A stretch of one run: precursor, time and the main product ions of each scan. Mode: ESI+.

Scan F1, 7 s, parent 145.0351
56.9652,4; 84.9597,95;
97.0075,10; 102.9702,33;
116.9720,6; 118.9674,8;
120.9807,26; 121.9660,16;
122.0191,100

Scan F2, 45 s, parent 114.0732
55.9348,11; 72.9373,7;
73.0470,18; 90.9476,5;
91.0573,100

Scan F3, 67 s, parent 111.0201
56.9652,26; 79.0180,38;
87.0041,46; 88.0042,100;
88.0231,35; 89.0019,23;
96.0092,7; 97.0095,97;
98.0071,22; 106.0147,9

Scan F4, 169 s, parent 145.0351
56.9652,5; 84.9597,94;
97.0076,8; 102.9702,32;
116.9719,6; 118.9673,7;
120.9808,25; 121.9661,16;
122.0192,100

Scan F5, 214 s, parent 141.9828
56.9652,13; 70.0129,10;
72.9373,33; 79.0180,87;
88.0231,100; 90.9476,28;
97.0075,9; 97.0282,9;
108.9582,12; 113.9636,68;
116.9721,15; 118.9675,47;
120.0235,34; 131.9741,45

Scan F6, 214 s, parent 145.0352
62.9294,5; 84.9597,67;
97.0076,9; 102.9702,22;
120.9806,20; 121.9660,29;
122.0191,100

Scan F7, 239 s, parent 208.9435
72.0446,29; 84.9597,100;
102.9702,34; 120.0475,13;
120.9808,24; 125.9861,13;
143.9968,50; 149.0599,14;
173.0738,23; 185.9275,21;
191.0846,12; 192.0685,52;
203.9383,80; 208.9432,16

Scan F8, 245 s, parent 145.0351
62.9294,8; 84.9598,52;
90.0196,5; 97.0075,10;
102.9702,19; 118.9672,5;
120.9808,15; 121.9661,41;
122.0192,100

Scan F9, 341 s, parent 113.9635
55.9348,12; 71.0293,100;
72.9373,46; 80.0345,41;
83.0605,10; 90.0007,31;
90.9476,36; 91.0007,24;
91.0573,6; 99.0059,38;
100.0058,19; 100.0242,4;
108.9582,13; 113.9635,7

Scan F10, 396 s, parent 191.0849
71.0606,17; 105.9627,29;
113.9636,71; 123.9643,19;
123.9724,16; 128.0191,19;
131.9741,75; 139.9819,18;
148.9770,23; 158.9616,17;
159.9695,26; 166.9874,34;
167.9773,19; 191.0833,100

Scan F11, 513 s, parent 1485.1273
86.0964,21; 146.9816,10;
184.0732,100; 542.4872,6;
543.4935,6

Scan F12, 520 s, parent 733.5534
86.0964,13; 124.9997,4;
184.0732,100; 185.0768,10

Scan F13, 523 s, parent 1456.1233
71.0733,6; 86.0965,100;
96.0438,5; 104.1068,5;
146.9819,73; 184.0735,75;
198.0896,18; 542.4906,94;
543.4908,24; 570.5213,5;
666.4823,38; 667.4798,14;
725.5567,47; 726.5652,18

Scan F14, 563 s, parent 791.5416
86.0964,22; 146.9816,19;
184.0732,100

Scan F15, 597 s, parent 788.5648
86.0966,20; 124.9999,5;
146.9819,5; 184.0734,100;
185.0771,20; 186.0777,12

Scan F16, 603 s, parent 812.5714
86.0965,21; 124.9998,6;
184.0734,100; 185.0768,16;
629.5143,9

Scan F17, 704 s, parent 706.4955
94.9092,5; 184.0733,8;
217.8889,5; 285.6906,5;
330.2367,6; 365.8419,5;
383.1405,33; 439.2029,75;
495.2653,100; 496.2643,7;
551.3262,25; 607.3922,34;
663.4571,11

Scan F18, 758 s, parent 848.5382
81.0700,5; 86.0965,40;
146.9818,100; 224.7519,4;
291.7721,4; 375.2543,4;
420.1386,5; 575.5031,18;
597.4838,41; 721.4774,17;
780.5532,29

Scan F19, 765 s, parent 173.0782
59.0608,2; 101.0710,2;
104.9066,2; 173.0785,100

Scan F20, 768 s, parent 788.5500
86.0964,19; 124.9996,6;
146.9818,11; 184.0732,100;
185.0769,14; 186.0778,5;
729.4792,5

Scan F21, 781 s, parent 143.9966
56.9652,15; 62.9294,5;
70.0127,10; 79.0180,100;
84.9597,14; 88.0231,74;
102.9701,5; 121.9660,28

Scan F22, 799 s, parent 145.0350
62.9294,9; 84.9597,68;
97.0075,10; 102.9701,23;
120.9807,17; 121.9660,49;
122.0191,100

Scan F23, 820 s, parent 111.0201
56.9652,31; 79.0179,42;
87.0040,63; 88.0042,100;
88.0231,52; 89.0019,22;
96.0092,11; 97.0095,99;
98.0071,22; 106.0146,9

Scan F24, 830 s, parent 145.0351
56.9652,5; 84.9597,100;
97.0075,7; 102.9702,34;
116.9720,4; 118.9673,7;
120.9807,25; 121.9660,18;
122.0191,78

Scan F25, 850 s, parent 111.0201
56.9652,33; 70.0128,4;
79.0180,39; 87.0040,52;
88.0042,97; 88.0231,44;
89.0019,22; 96.0092,9;
97.0094,100; 98.0071,21;
106.0147,8

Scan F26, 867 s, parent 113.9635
55.9348,26; 72.9373,24;
73.0470,16; 90.9476,19;
91.0573,100; 108.9581,7

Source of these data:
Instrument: Q Exactive
Run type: blank
Method: Luna 1.6 um C18 PS
Data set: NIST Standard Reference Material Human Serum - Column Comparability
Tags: GNPS, NIST, Serum, Chromatography
